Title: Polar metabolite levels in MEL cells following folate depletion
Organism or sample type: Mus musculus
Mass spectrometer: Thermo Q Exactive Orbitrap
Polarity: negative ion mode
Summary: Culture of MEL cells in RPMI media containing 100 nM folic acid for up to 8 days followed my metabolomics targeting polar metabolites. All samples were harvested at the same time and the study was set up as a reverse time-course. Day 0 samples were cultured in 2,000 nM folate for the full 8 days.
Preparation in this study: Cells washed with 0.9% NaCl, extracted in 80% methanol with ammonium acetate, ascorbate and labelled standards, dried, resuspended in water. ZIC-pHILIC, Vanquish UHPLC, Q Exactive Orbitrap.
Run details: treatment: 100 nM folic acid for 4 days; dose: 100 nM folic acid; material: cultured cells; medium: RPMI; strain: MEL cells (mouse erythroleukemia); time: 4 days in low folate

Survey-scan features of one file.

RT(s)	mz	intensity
100	644.603	1.7e5
100	534.491	1.4e5
100	828.582	1.4e5
100	804.546	1.4e5
100	327.181	1.1e5
100	661.449	9.7e4
100	699.500	9.4e4
100	508.475	8.9e4
100	297.281	7.9e4
100	307.196	7.8e4
100	351.328	7.6e4
100	852.584	7.5e4
100	395.391	7.4e4
100	856.615	6.0e4
100	571.168	5.8e4
101	806.598	5.4e5
101	861.557	4.5e5
101	778.567	4.4e5
101	804.583	3.3e5
101	816.546	3.2e5
101	309.281	3.1e5
101	806.561	2.6e5
101	832.613	1.9e5
101	832.577	1.7e5
101	830.598	1.6e5
101	750.552	1.6e5
101	311.100	1.6e5
101	353.202	1.4e5
101	329.250	1.4e5
101	778.531	1.3e5
101	716.529	1.3e5
101	645.455	1.2e5
101	688.498	1.2e5
101	742.544	1.1e5
101	889.583	1.1e5
101	509.290	1.1e5
101	673.486	1.1e5
101	700.534	1.1e5
101	483.276	1.1e5
101	698.518	1.0e5
101	854.599	9.6e4
101	91.178	9.0e4
101	337.206	8.6e4
101	88.063	8.4e4
101	826.566	8.2e4
101	813.556	7.9e4
101	802.567	7.6e4
101	461.365	6.9e4
101	88.062	6.5e4
101	90.954	6.1e4
101	91.177	6.0e4
101	619.438	5.3e4
101	90.953	4.1e4
103	312.173	3.6e5
103	536.506	2.8e5
103	327.234	2.6e5
103	279.234	2.3e5
103	415.345	1.9e5
103	417.360	1.6e5
103	724.534	1.5e5
103	689.480	1.4e5
103	307.265	1.3e5
103	435.959	1.1e5
103	295.265	9.5e4
103	239.239	9.3e4
103	763.568	8.7e4
103	305.217	8.0e4
103	663.465	7.4e4
103	397.228	6.1e4
103	358.243	6.1e4
103	726.549	6.0e4
103	387.313	5.8e4
103	562.523	5.7e4
103	864.578	5.4e4
104	303.234	2.8e5
104	277.185	2.6e5
104	291.201	1.8e5
104	279.164	1.6e5
104	254.221	1.6e5
104	305.249	1.3e5
104	343.171	1.3e5
104	313.276	1.2e5
104	329.307	1.1e5
104	301.218	1.0e5
104	555.275	9.8e4
104	359.282	9.2e4
104	481.247	8.4e4
104	481.262	6.7e4
104	79.957	6.5e4
104	447.136	6.3e4
104	327.291	6.1e4
104	199.098	5.2e4
104	672.502	4.6e4
106	388.157	2.2e5
106	297.244	1.9e5
106	279.128	1.9e5
106	646.618	1.3e5
106	436.245	1.2e5
106	325.149	9.1e4
106	645.606	8.9e4
106	196.985	8.3e4
106	307.158	7.7e4
106	469.248	4.7e4
107	280.953	2.5e5
107	390.241	1.8e5
107	218.987	1.6e5
107	225.187	1.1e5
107	248.081	9.6e4
107	327.165	7.2e4
107	618.587	5.0e4
108	128.036	5.4e5
108	281.144	4.8e5
108	221.155	2.4e5
108	240.059	2.1e5
108	269.213	2.0e5
108	239.130	2.0e5
108	241.057	1.7e5
108	645.308	9.9e4
108	313.239	8.2e4
108	195.140	6.0e4
108	610.377	5.9e4
108	301.167	5.7e4
108	83.014	4.6e4
110	271.228	4.8e5
110	219.176	4.5e5
110	309.172	3.7e5
110	297.148	3.3e5
110	467.279	3.1e5
110	223.029	2.5e5
110	236.106	2.3e5
110	621.309	2.1e5
110	464.316	2.0e5
110	524.301	1.9e5
110	522.285	1.7e5
110	480.312	1.6e5
110	236.097	1.1e5
110	643.293	1.1e5
110	127.113	9.3e4
110	235.171	9.2e4
110	299.203	9.2e4
110	623.325	9.1e4
110	595.292	8.8e4
110	568.271	8.3e4
110	235.134	8.3e4
110	220.147	8.3e4
110	630.346	5.6e4
110	482.296	4.6e4
110	379.250	4.2e4
111	584.360	4.8e5
111	496.269	3.3e5
111	619.293	2.8e5
111	163.062	2.6e5
111	211.134	1.4e5
111	325.167	1.2e5
111	423.290	1.2e5
111	168.990	1.2e5
111	313.166	9.3e4
111	494.255	8.1e4
111	223.135	7.6e4
111	377.235	7.5e4
111	341.162	7.1e4
111	466.332	7.1e4
111	267.161	6.7e4
111	229.055	6.4e4
111	617.278	5.7e4
111	500.280	5.4e4
111	311.224	5.0e4
111	237.150	4.5e4
111	145.051	3.7e4
113	571.292	4.2e5
113	478.296	4.2e5
113	435.253	2.2e5
113	193.091	1.8e5
113	580.328	1.1e5
113	570.381	1.1e5
113	569.276	9.8e4
113	407.222	9.7e4
113	437.269	7.8e4
113	285.208	7.1e4
113	628.330	6.9e4
113	570.345	6.3e4
113	255.125	6.3e4
113	470.256	6.2e4
113	243.197	5.9e4
113	285.135	5.8e4
113	255.161	5.5e4
113	315.255	5.3e4
113	311.151	5.3e4
113	606.344	4.7e4
113	241.182	4.0e4
114	282.208	4.7e5
114	436.285	3.1e5
114	482.256	1.3e5
114	462.301	9.6e4
114	353.235	9.2e4
114	351.221	6.1e4
114	540.332	5.9e4
114	197.155	5.1e4
114	215.129	5.1e4
114	261.150	4.6e4
116	452.280	4.4e5
116	409.238	4.4e5
116	253.145	2.9e5
116	395.258	2.6e5
116	568.365	2.4e5
116	268.192	1.1e5
116	281.060	1.0e5
116	450.264	9.7e4
116	207.140	7.5e4
116	604.328	7.1e4
116	421.274	6.4e4
116	209.155	5.6e4
116	568.329	5.1e4
116	468.239	4.8e4
117	554.313	3.4e5
117	209.095	1.4e5
117	329.235	1.4e5
117	438.301	1.1e5
117	171.131	9.7e4
117	381.206	9.1e4
117	213.150	7.7e4
117	295.156	7.7e4
117	287.224	6.9e4
117	329.191	6.7e4
117	153.092	6.7e4
117	483.171	5.5e4
117	225.150	5.0e4
117	204.089	4.4e4
117	465.320	4.3e4
119	149.010	2.6e5
119	258.118	1.4e5
119	249.033	9.0e4
119	469.296	7.2e4
119	199.134	6.3e4
119	301.203	4.0e4
120	228.197	3.8e5
120	528.296	2.9e5
120	221.083	2.5e5
120	274.125	1.4e5
120	163.113	1.2e5
120	149.098	8.8e4
120	183.140	7.7e4
120	132.930	5.9e4
120	191.108	5.2e4
120	215.166	5.0e4
120	193.087	3.9e4
121	301.158	2.0e5
121	202.091	1.7e5
121	173.119	1.6e5
121	343.214	1.2e5
121	214.182	1.1e5
121	177.093	1.1e5
121	93.045	7.5e4
121	544.353	5.1e4
121	413.241	4.9e4
121	134.895	4.6e4
121	148.026	3.8e4
123	240.161	4.1e5
123	283.192	3.7e5
123	178.067	1.2e5
123	199.044	9.5e4
124	141.093	2.7e5
124	89.043	2.1e5
124	169.124	1.2e5
124	425.233	7.3e4
124	341.282	6.5e4
124	500.264	4.7e4
124	958.525	4.7e4
124	874.625	3.3e4
126	239.093	2.3e5
126	303.139	1.5e5
126	291.182	1.0e5
126	238.109	8.8e4
126	145.124	8.6e4
126	139.077	8.2e4
126	83.014	8.1e4
126	258.030	8.0e4
126	167.108	6.8e4
126	256.102	6.7e4
126	163.077	5.5e4
126	147.085	4.7e4
126	170.119	4.3e4
127	195.103	4.2e5
127	151.113	4.0e5
127	155.108	1.2e5
127	185.119	1.2e5
127	277.157	1.0e5
127	331.142	8.5e4
127	188.076	6.1e4
127	148.953	4.5e4
127	225.008	3.7e4
127	774.549	3.2e4
129	243.172	3.1e5
129	524.245	1.1e5
129	269.177	8.2e4
129	159.085	8.0e4
129	213.114	7.0e4
129	125.061	5.7e4
129	139.976	4.0e4
129	281.177	4.0e4
130	111.045	5.1e5
130	378.243	4.0e5
130	171.103	3.5e5
130	170.029	2.5e5
130	228.161	2.4e5
130	215.111	1.8e5
130	279.082	1.4e5
130	285.127	1.2e5
130	201.114	8.9e4
130	376.227	8.6e4
130	514.675	6.2e4
130	229.109	5.1e4
130	257.140	4.1e4
130	151.077	3.9e4
130	141.056	3.4e4
130	107.050	2.6e4
132	241.085	4.8e5
132	179.036	4.5e5
132	157.087	4.1e5
132	127.077	3.7e5
132	344.037	3.1e5
132	216.071	2.1e5
132	183.103	1.9e5
132	214.146	1.9e5
132	229.156	1.8e5
132	159.103	1.7e5
132	145.087	1.4e5
132	227.093	1.3e5
132	199.098	1.1e5
132	215.093	1.1e5
132	243.088	1.0e5
132	487.651	9.7e4
132	372.158	9.3e4
132	501.667	9.1e4
132	169.088	9.0e4
132	213.078	8.2e4
132	255.161	7.7e4
132	152.535	6.6e4
132	152.072	6.2e4
132	173.082	6.0e4
132	182.989	5.4e4
132	197.083	4.9e4
132	243.124	4.8e4
132	78.959	4.7e4
132	867.566	4.4e4
132	181.088	4.1e4
132	258.172	4.0e4
132	341.162	3.7e4
133	241.145	5.2e5
133	232.925	2.1e5
133	381.125	1.8e5
133	149.061	1.6e5
133	236.093	1.1e5
133	106.041	1.0e5
133	135.046	9.3e4
133	261.125	6.6e4
133	109.041	6.3e4
133	210.049	5.9e4
133	261.135	5.9e4
133	194.083	5.6e4
133	217.109	4.8e4
133	226.109	3.6e4
133	140.072	3.6e4
133	175.062	3.4e4
133	229.072	3.1e4
134	202.109	4.7e5
134	460.178	5.8e4
134	306.078	5.6e4
134	201.077	5.5e4
134	448.214	5.2e4
134	243.161	2.8e4
136	94.993	1.3e5
136	120.973	5.0e4
136	244.014	4.3e4
136	125.901	3.1e4
136	103.004	2.4e4
137	228.016	5.0e4
137	199.062	4.7e4
139	146.025	5.3e4
139	873.677	4.0e4
139	182.046	3.8e4
139	197.050	3.0e4
139	105.056	2.8e4
139	198.078	2.5e4
140	93.035	8.5e4
142	698.519	2.8e4
142	871.662	2.6e4
142	871.595	2.4e4
143	193.109	6.6e4
143	726.549	2.6e4
143	481.248	2.5e4
145	86.025	2.8e4
145	645.454	2.5e4
146	203.003	1.6e5
146	231.088	3.2e4
146	151.052	3.0e4
146	144.111	2.4e4
148	199.008	1.3e5
148	245.104	3.6e4
149	166.015	3.7e4
